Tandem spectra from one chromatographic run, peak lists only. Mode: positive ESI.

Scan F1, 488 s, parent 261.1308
> 159.0251/370
> 194.9425/400
> 203.2119/590
> 217.0729/420
> 228.9514/560
> 230.1063/440
> 243.2340/440
> 254.0795/450
> 257.2235/450
> 259.0719/850
> 259.1099/610
> 259.1967/430
> 259.2843/1230
> 261.1291/9999

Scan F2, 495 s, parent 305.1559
> 151.1123/575
> 177.1636/771
> 182.9856/627
> 219.8646/706
> 247.1608/719
> 257.9455/575
> 259.1744/745
> 270.8340/640
> 274.9635/575
> 283.1118/627
> 285.9149/928
> 302.1753/706
> 303.1621/1111
> 305.1570/9999

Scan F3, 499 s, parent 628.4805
> 203.0503/1183
> 243.1006/1478
> 271.0732/1560
> 289.8691/1318
> 295.1793/1210
> 378.2345/1156
> 424.8930/1318
> 527.2581/1371
> 550.2949/1478
> 565.8381/1560
> 608.5214/1586
> 614.5455/1210
> 625.2821/1183
> 628.4843/9999

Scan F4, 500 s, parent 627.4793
> 216.1357/165
> 288.9215/346
> 322.7353/159
> 333.1473/162
> 351.2297/168
> 395.8174/187
> 424.8985/321
> 456.2653/199
> 465.4275/220
> 624.2936/220
> 624.4598/202
> 624.9872/181
> 625.3869/276
> 627.4805/9999

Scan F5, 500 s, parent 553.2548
> 134.0958/765
> 173.0814/843
> 197.9776/941
> 245.9264/1020
> 346.2124/784
> 405.1731/823
> 438.8308/1020
> 439.2478/784
> 514.0976/1078
> 518.4796/882
> 550.3417/765
> 551.2899/823
> 551.3563/2607
> 553.2552/9999

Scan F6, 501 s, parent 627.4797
> 115.0787/227
> 201.1292/166
> 226.9593/216
> 251.0969/209
> 282.1114/188
> 286.6827/234
> 298.9182/184
> 313.2701/287
> 424.8909/166
> 492.8838/174
> 554.2660/209
> 624.4738/191
> 625.3801/301
> 627.4811/9999

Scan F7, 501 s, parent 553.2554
> 185.0429/470
> 277.8886/450
> 285.1246/590
> 402.2978/510
> 419.1816/540
> 420.2011/420
> 445.4345/420
> 481.4213/420
> 493.9472/400
> 494.3321/410
> 509.9679/420
> 551.2152/470
> 551.3559/1810
> 553.2554/9999

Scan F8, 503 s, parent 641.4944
> 105.0727/224
> 142.0912/270
> 158.9649/236
> 164.9254/316
> 188.0929/224
> 288.9211/333
> 337.2282/228
> 526.1664/236
> 577.9269/219
> 594.5272/245
> 605.2560/224
> 639.4021/1059
> 639.4768/515
> 641.4957/9999

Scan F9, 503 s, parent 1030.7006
> 210.0781/668
> 215.1332/875
> 313.2841/638
> 317.1710/757
> 327.1768/653
> 592.9026/727
> 641.4953/979
> 642.4877/994
> 650.2319/608
> 908.1420/742
> 985.7343/727
> 998.6858/861
> 1028.7147/653
> 1030.6997/9999

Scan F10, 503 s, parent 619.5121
> 125.1356/1401
> 373.3808/871
> 415.4259/1363
> 416.4319/1086
> 433.4382/3332
> 433.8254/732
> 434.4411/1389
> 451.4493/3332
> 452.4543/1413
> 469.4589/2715
> 470.4718/2273
> 487.4715/9999
> 488.4756/3220
> 489.4726/1351

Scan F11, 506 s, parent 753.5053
> 183.0853/654
> 191.0635/593
> 237.1670/568
> 350.0820/704
> 409.3504/593
> 573.4125/765
> 575.4564/630
> 685.5196/9999
> 686.5219/4875
> 687.5312/1185
> 707.5056/1235
> 708.5037/753
> 709.3882/593
> 751.4843/765

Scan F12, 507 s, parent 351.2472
> 115.0506/372
> 133.0905/399
> 136.0875/426
> 141.0513/520
> 145.0339/412
> 257.2108/372
> 264.2195/385
> 281.1762/514
> 310.7039/426
> 321.2603/385
> 327.2452/358
> 333.3461/392
> 349.1819/2473
> 351.2467/9999

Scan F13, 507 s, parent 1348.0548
> 685.5216/9999
> 686.5255/4306
> 687.5275/1202
> 688.5239/316

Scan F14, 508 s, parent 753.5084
> 109.1031/246
> 327.9441/270
> 509.4516/414
> 672.0417/260
> 676.4137/255
> 685.5228/9999
> 686.5251/3354
> 687.5312/1257
> 688.5593/395
> 707.5049/964
> 708.5089/492
> 709.3795/284
> 709.5087/280
> 753.5038/395

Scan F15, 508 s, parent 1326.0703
> 409.4048/557
> 415.4305/1345
> 416.4337/554
> 433.4377/3318
> 434.4449/1154
> 451.4508/1450
> 452.4510/637
> 469.4628/1631
> 487.4707/5556
> 488.4729/1462
> 489.4811/576
> 663.5397/9999
> 664.5436/3691
> 665.5483/1105

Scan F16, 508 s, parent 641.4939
> 451.2153/1396
> 452.2199/964
> 466.2347/905
> 467.2383/888
> 493.2596/871
> 503.2383/1133
> 521.2544/1421
> 522.2629/1159
> 538.2606/1582
> 539.2529/1887
> 565.2430/2021
> 639.2824/9999
> 639.4072/2462
> 641.5016/914

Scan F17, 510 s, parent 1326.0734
> 415.4264/653
> 433.4362/2308
> 434.4388/1407
> 451.4495/1025
> 452.4530/1092
> 469.4556/1194
> 470.4679/867
> 487.4720/4167
> 488.4736/1802
> 663.2629/709
> 663.5391/9999
> 663.7499/766
> 664.5438/3672
> 685.5270/2690

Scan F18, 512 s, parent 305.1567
> 107.0691/711
> 172.0956/638
> 236.9860/595
> 245.0999/551
> 247.0261/508
> 264.1708/726
> 264.2193/551
> 287.1241/696
> 302.9333/508
> 303.0811/377
> 303.1085/1466
> 303.1465/740
> 305.1579/9999

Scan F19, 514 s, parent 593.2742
> 239.2431/361
> 243.1562/413
> 362.9214/376
> 432.3837/383
> 452.3960/436
> 489.2530/368
> 525.2908/413
> 533.2495/2029
> 534.2497/931
> 556.3618/406
> 561.2642/451
> 562.8685/398
> 563.2746/391
> 593.2747/9999

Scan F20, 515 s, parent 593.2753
> 226.9518/807
> 287.9949/407
> 288.9278/431
> 324.2350/423
> 418.1712/399
> 445.1865/415
> 447.2153/1046
> 460.2206/527
> 525.2935/647
> 533.2560/1828
> 534.2586/1238
> 554.3126/447
> 591.3712/815
> 593.2725/9999

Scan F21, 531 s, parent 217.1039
> 133.0790/486
> 135.0423/604
> 157.9252/762
> 168.2041/565
> 183.0852/525
> 184.1315/486
> 214.9201/670
> 215.0894/1261
> 215.1250/1261
> 217.1049/9999

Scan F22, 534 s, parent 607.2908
> 447.2159/111
> 460.2258/299
> 461.2314/282
> 462.2286/149
> 505.2096/103
> 507.2683/119
> 519.2477/230
> 533.2546/1350
> 534.2565/473
> 535.2663/801
> 536.2714/192
> 578.2560/239
> 605.4142/128
> 607.2907/9999

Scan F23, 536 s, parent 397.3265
> 113.1351/662
> 123.1222/662
> 134.0865/674
> 143.9668/478
> 231.0764/551
> 327.9330/527
> 333.1616/588
> 360.6729/502
> 384.7610/723
> 394.2112/478
> 395.2217/502
> 395.6627/649
> 397.3264/9999

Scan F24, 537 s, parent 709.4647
> 272.1818/543
> 298.9250/478
> 328.2684/543
> 355.2132/586
> 397.3326/673
> 436.9607/478
> 547.3155/641
> 547.4319/478
> 633.3917/521
> 651.4758/500
> 705.5182/619
> 706.4514/1075
> 707.4670/793
> 709.4655/9999

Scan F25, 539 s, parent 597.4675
> 152.1121/833
> 217.1139/813
> 226.9524/1423
> 259.1294/854
> 271.9814/874
> 274.1257/772
> 304.0150/935
> 375.0747/833
> 438.3262/833
> 463.9149/874
> 580.4844/813
> 584.8706/874
> 595.3814/4472
> 597.4692/9999

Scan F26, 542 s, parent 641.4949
> 158.9699/687
> 224.9906/871
> 241.1186/594
> 393.3424/568
> 420.1108/608
> 424.8889/608
> 504.8301/700
> 507.1581/753
> 511.9337/608
> 514.4811/608
> 639.2657/555
> 639.4084/3486
> 639.4952/674
> 641.4969/9999

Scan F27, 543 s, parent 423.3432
> 97.1022/547
> 107.9648/547
> 282.1483/562
> 315.1647/663
> 337.1370/735
> 355.1159/648
> 379.2921/835
> 383.2521/619
> 384.2072/821
> 392.2106/576
> 407.3434/562
> 420.2334/663
> 421.2379/1095
> 423.3435/9999

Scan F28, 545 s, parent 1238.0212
> 129.9999/990
> 389.4086/1711
> 407.4231/2802
> 408.4266/1276
> 425.4373/1208
> 427.3583/923
> 443.4450/1828
> 444.4509/1728
> 619.5105/9999
> 620.5117/2920
> 621.5176/1611
> 641.4987/1343
> 642.4966/1997
> 677.7966/923

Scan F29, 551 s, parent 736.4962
> 200.1623/918
> 226.9486/1677
> 235.9058/958
> 261.0393/1138
> 262.9302/1177
> 265.2687/958
> 398.8920/858
> 463.9409/1277
> 466.0224/918
> 643.5857/918
> 725.9556/938
> 733.4153/1098
> 734.4561/1338
> 736.4933/9999

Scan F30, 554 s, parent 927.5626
> 174.9374/633
> 226.9485/1038
> 472.2598/646
> 659.3586/1734
> 663.2631/595
> 671.3672/835
> 809.9666/633
> 854.4937/582
> 921.1670/785
> 923.0013/2456
> 924.0035/747
> 925.0309/734
> 925.5482/633
> 927.5688/9999

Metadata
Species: Cyanobacteria
MS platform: maXis
Study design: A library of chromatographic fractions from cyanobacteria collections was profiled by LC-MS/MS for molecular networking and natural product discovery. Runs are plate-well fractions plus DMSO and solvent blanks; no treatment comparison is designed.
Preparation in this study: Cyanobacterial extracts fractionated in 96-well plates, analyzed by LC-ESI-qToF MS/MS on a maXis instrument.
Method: LC-ESI-qToF MS/MS, maXis
Study: Cyanobacteria
